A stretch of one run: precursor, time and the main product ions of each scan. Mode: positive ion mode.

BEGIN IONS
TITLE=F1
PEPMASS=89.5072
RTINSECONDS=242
61.0290 53
71.0401 19
72.0451 10
72.0814 100
END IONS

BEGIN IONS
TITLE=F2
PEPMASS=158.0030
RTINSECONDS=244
56.9655 5
78.9975 23
97.0080 66
106.9922 61
120.0236 8
125.0026 100
130.0079 10
148.0184 11
158.0031 3
END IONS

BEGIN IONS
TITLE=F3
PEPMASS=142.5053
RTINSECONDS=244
56.9429 4
60.9582 17
60.9870 4
70.0658 2
72.9378 5
78.9976 14
90.9483 5
97.0079 38
102.0134 4
113.9638 11
120.0237 100
138.0335 3
END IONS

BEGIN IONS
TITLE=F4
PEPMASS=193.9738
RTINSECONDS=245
58.0658 27
107.0494 17
135.0440 100
END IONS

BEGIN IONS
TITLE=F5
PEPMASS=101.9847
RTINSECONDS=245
56.9655 100
70.0131 13
79.0184 49
88.0236 24
END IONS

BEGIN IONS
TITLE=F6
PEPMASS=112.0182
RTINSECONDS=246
56.9655 56
60.0450 5
61.0404 17
68.0082 19
77.0134 84
84.0809 4
86.0187 26
86.0469 4
89.0023 100
98.0076 52
100.0290 6
END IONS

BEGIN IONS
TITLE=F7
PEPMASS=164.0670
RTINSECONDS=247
56.9656 4
58.0656 2
80.8929 2
82.0142 19
84.9602 2
88.0760 2
100.0247 100
102.0919 2
116.9665 2
118.0349 25
120.1022 5
123.0404 14
140.0301 4
140.9823 4
141.0247 42
141.0506 3
148.0053 2
END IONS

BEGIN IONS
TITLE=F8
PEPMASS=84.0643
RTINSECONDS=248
56.0502 100
60.9582 4
70.9381 3
END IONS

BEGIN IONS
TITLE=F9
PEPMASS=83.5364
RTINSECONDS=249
52.3550 14
56.0502 100
62.8490 13
65.8666 13
66.7219 12
68.3519 12
END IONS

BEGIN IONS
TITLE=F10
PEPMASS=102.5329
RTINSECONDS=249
56.9655 100
70.0131 8
79.0184 44
88.0236 15
END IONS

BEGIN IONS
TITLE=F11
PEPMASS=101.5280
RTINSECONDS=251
56.9655 100
70.0131 17
79.0183 51
88.0235 17
END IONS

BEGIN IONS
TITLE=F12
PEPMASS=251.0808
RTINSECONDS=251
56.9655 33
59.0498 2
84.9604 2
100.9912 11
119.0017 19
132.0445 7
137.0118 4
145.0174 6
161.0117 1
163.0277 41
181.0384 6
186.0435 2
186.9645 1
207.0545 2
216.0593 1
225.1017 6
229.0672 1
251.0807 100
END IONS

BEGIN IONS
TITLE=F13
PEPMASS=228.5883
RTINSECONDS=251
56.9655 31
107.0493 14
112.9907 7
131.0014 13
135.0804 41
149.0118 5
161.0539 6
165.0565 13
171.0566 30
174.0620 13
180.0618 37
184.0648 8
191.1063 5
193.0698 13
199.0698 12
208.0749 100
217.0802 16
225.0426 6
END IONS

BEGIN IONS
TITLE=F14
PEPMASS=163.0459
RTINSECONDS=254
56.9655 3
80.9455 11
84.9600 5
98.9561 4
105.0337 3
116.9663 20
117.0700 4
122.0192 8
138.0343 8
139.9821 34
140.0297 100
145.0650 5
163.0457 55
END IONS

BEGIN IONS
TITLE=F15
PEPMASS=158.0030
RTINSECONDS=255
56.9654 7
78.9975 19
97.0079 71
106.9922 58
120.0237 6
125.0026 100
130.0080 10
148.0184 11
END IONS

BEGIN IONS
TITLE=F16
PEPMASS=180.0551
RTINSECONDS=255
54.0346 2
56.9655 100
97.9916 23
116.0021 12
139.0179 3
156.9743 2
174.9848 16
END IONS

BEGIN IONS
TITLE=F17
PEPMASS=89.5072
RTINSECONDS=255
61.0292 31
70.0658 4
72.0449 9
72.0813 100
END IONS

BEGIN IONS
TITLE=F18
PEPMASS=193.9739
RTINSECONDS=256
58.0658 24
107.0494 18
135.0440 100
END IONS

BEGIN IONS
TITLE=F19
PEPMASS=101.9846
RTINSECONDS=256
56.9655 100
70.0132 12
79.0184 50
88.0235 21
END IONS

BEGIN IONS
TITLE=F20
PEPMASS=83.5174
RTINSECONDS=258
55.0549 22
55.4308 19
56.0502 100
61.7116 21
63.8122 18
69.8176 21
71.5648 42
END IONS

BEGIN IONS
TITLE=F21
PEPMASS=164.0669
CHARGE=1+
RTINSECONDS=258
56.9655 3
82.0140 21
89.9084 2
100.0246 100
116.9665 3
118.0350 19
120.1021 3
123.0319 3
123.0398 15
140.0296 9
140.9824 9
141.0246 35
141.0509 2
164.0696 3
END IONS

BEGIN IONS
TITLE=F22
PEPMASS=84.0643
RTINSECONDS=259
56.0502 100
61.9764 3
74.0558 3
END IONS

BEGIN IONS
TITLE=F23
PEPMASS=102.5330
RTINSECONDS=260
56.9655 100
70.0132 9
79.0184 41
88.0235 20
END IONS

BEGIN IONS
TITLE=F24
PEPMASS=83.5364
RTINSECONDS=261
56.0503 100
76.0512 19
82.0105 22
END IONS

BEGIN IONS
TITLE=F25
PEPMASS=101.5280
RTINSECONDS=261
56.9655 100
70.0131 17
79.0183 51
88.0235 16
END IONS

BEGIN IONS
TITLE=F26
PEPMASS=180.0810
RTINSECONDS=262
56.9655 100
84.9601 2
97.9916 25
105.0337 3
116.0021 14
139.0177 3
156.9742 2
174.9848 16
180.0806 72
END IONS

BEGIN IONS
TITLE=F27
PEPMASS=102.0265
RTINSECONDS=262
56.9655 100
70.0131 12
79.0183 49
88.0235 21
END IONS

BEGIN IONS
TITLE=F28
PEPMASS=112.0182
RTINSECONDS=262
51.0723 5
56.9654 67
61.0403 26
68.0080 26
69.0557 5
77.0133 96
86.0185 29
88.0044 10
89.0021 100
98.0075 83
END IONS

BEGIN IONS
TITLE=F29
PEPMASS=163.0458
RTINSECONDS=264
80.9455 9
84.9601 6
98.9561 3
105.0338 21
116.9663 18
122.0192 7
138.0342 8
139.9821 28
140.0297 100
163.0457 53
END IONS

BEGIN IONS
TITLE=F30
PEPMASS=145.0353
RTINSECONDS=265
60.9871 4
78.9975 7
84.9602 2
97.0079 11
104.0089 3
121.9662 4
122.0193 100
145.0352 10
END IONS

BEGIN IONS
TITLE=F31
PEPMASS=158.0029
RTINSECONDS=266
56.9654 5
78.9975 24
97.0079 63
106.9921 58
112.0760 4
112.1123 3
120.0234 8
125.0025 100
130.0077 12
148.0184 11
158.0027 3
END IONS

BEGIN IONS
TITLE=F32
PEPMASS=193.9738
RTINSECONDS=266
56.9655 3
58.0658 25
107.0494 19
135.0440 100
END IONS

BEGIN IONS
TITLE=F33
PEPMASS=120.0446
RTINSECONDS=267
96.9957 6
102.0916 100
120.0444 22
END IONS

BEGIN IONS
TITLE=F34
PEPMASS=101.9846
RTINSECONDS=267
56.9655 100
70.0131 12
79.0184 44
88.0236 25
END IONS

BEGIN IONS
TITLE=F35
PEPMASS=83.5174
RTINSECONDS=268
50.3783 15
55.0547 19
56.0501 100
57.5497 15
66.7684 15
71.5642 30
72.5733 17
END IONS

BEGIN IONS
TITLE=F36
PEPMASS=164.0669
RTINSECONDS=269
56.9654 3
70.9679 3
82.0143 14
84.9601 2
100.0247 100
102.0916 2
117.9664 3
118.0349 28
120.1021 2
123.0402 14
140.0299 4
140.9818 8
141.0247 34
141.0506 4
END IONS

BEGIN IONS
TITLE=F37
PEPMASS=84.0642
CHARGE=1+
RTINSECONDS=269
56.0502 100
END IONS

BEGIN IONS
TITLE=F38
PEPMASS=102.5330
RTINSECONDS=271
56.9655 100
70.0131 10
79.0184 34
88.0236 21
END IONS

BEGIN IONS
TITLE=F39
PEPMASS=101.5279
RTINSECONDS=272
56.9655 100
70.0131 16
79.0183 49
88.0235 16
END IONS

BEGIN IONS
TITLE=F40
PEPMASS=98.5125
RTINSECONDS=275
56.9655 100
END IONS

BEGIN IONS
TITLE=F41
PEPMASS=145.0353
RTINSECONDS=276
60.9872 5
78.9975 7
84.9603 2
97.0079 11
104.0088 4
121.9662 5
122.0193 100
145.0352 12
END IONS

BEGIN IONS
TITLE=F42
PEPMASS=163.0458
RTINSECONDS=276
80.9455 9
84.9601 5
105.0339 9
116.9663 17
122.0193 7
138.0342 8
139.9822 27
140.0297 100
163.0457 49
END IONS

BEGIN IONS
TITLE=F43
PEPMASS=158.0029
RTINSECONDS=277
56.9655 6
78.9975 20
95.0494 2
97.0079 69
106.9921 55
112.1122 3
115.0464 4
120.0237 7
125.0025 100
130.0082 12
148.0182 14
158.0023 2
END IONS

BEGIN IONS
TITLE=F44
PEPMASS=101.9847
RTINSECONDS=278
56.9655 100
70.0131 11
79.0184 50
88.0235 23
END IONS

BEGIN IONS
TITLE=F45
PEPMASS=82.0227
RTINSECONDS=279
56.9655 100
72.9252 2
79.0183 4
END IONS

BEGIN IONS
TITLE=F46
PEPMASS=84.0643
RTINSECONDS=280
56.0502 100
END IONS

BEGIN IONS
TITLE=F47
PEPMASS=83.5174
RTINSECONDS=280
56.0502 54
59.9155 11
69.9784 100
END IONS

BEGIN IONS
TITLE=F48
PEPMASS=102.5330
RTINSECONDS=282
56.9655 100
70.0132 8
79.0184 37
88.0236 19
END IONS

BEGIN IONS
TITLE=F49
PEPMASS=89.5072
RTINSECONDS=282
61.0290 21
72.0450 10
72.0813 100
END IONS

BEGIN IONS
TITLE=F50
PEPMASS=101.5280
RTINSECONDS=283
56.9655 100
70.0131 16
79.0183 48
88.0235 16
END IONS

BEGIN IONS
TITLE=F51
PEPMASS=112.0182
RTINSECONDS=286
56.9655 55
61.0403 9
68.0081 36
77.0133 100
86.0187 38
89.0023 77
98.0076 65
98.9535 6
100.0292 7
END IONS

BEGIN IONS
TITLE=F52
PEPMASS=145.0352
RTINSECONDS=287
60.9872 4
78.9975 7
97.0079 11
104.0088 4
121.9661 5
122.0192 100
145.0351 12
END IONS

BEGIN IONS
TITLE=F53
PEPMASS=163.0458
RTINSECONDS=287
80.9456 8
84.9601 4
105.0337 6
116.9664 13
122.0191 8
138.0341 8
139.9820 25
140.0297 100
163.0456 58
END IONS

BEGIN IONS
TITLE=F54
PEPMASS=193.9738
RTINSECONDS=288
58.0658 25
107.0493 19
135.0439 100
170.9577 2
176.0706 2
END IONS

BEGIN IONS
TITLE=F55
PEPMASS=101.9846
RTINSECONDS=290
56.9655 100
70.0132 12
79.0184 46
88.0235 26
END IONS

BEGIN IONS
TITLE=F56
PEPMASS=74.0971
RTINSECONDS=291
56.0502 23
57.0343 10
57.0706 2
74.0970 100
END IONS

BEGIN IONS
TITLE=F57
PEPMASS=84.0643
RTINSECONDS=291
56.0502 100
END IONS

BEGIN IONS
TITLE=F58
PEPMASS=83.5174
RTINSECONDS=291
54.0326 19
56.0501 100
58.9340 20
77.9098 20
END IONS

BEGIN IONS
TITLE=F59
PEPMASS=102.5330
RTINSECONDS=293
56.9655 100
70.0130 10
79.0183 36
88.0235 16
END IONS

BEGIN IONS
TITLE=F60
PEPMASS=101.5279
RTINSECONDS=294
56.9655 100
70.0131 16
79.0183 50
88.0235 16
END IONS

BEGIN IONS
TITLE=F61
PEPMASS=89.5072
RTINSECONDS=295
50.4219 4
59.1659 4
61.0291 30
72.0449 9
72.0813 100
END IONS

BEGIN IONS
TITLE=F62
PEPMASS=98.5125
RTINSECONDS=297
56.9655 100
END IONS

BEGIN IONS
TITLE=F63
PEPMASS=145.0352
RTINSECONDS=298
60.9871 5
62.9297 3
78.9975 6
84.9603 2
97.0079 11
104.0086 4
121.9663 6
122.0193 100
145.0351 14
END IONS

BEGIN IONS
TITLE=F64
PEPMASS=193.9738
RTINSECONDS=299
56.9655 3
58.0658 28
107.0494 21
135.0440 100
170.9575 2
END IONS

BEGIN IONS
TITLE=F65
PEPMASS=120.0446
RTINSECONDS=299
56.0503 5
102.0916 100
120.0444 10
END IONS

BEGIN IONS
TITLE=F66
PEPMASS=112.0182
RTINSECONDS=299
56.9655 43
60.0451 6
61.0402 6
68.0081 13
77.0134 79
86.0185 27
89.0023 100
98.0076 48
END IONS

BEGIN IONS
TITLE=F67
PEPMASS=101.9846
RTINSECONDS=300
56.9655 100
70.0131 12
79.0184 52
88.0236 25
END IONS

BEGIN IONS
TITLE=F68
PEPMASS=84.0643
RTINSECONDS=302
56.0502 100
END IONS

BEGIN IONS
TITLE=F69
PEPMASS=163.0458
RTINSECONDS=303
80.9455 7
84.9600 4
105.0338 4
116.9665 9
122.0189 6
138.0338 6
139.9821 18
140.0297 100
163.0457 54
END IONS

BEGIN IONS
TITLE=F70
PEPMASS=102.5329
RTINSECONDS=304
56.9655 100
70.0132 10
79.0184 40
88.0236 19
END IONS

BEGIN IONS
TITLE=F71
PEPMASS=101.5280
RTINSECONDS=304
56.9655 100
59.0610 2
70.0131 15
79.0183 48
88.0235 16
END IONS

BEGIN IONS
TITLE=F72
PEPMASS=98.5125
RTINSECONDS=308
56.9655 100
END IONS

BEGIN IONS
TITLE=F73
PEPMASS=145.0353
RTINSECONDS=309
60.9871 4
62.9296 3
78.9976 7
97.0079 12
104.0086 3
121.9663 6
122.0193 100
140.0299 2
145.0350 14
END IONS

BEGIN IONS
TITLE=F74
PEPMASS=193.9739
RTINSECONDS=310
56.9654 2
58.0658 28
91.0546 4
107.0493 21
135.0440 100
176.0706 2
192.0329 2
END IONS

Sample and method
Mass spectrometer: Q Exactive Plus
Preparation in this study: Soil lyophilized, pulverized, extracted with methanol/dichloromethane/ethyl acetate/acetonitrile (1:1:1:1) with sulfachloropyridazine; Vanquish C18 Kinetex column, water/acetonitrile formic acid gradient; Q Exactive Plus, positive ESI.
Study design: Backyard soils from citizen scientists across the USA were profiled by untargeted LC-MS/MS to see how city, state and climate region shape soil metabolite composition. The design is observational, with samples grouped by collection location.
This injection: setting: city: Saint Petersburg; material: backyard soil; state: FL; extract: methanol/dichloromethane/ethyl acetate/acetonitrile 1:1:1:1; method: C18 reverse phase, positive mode, Q Exactive Plus
Title: Universtiy of Oklahoma USA soils 2019
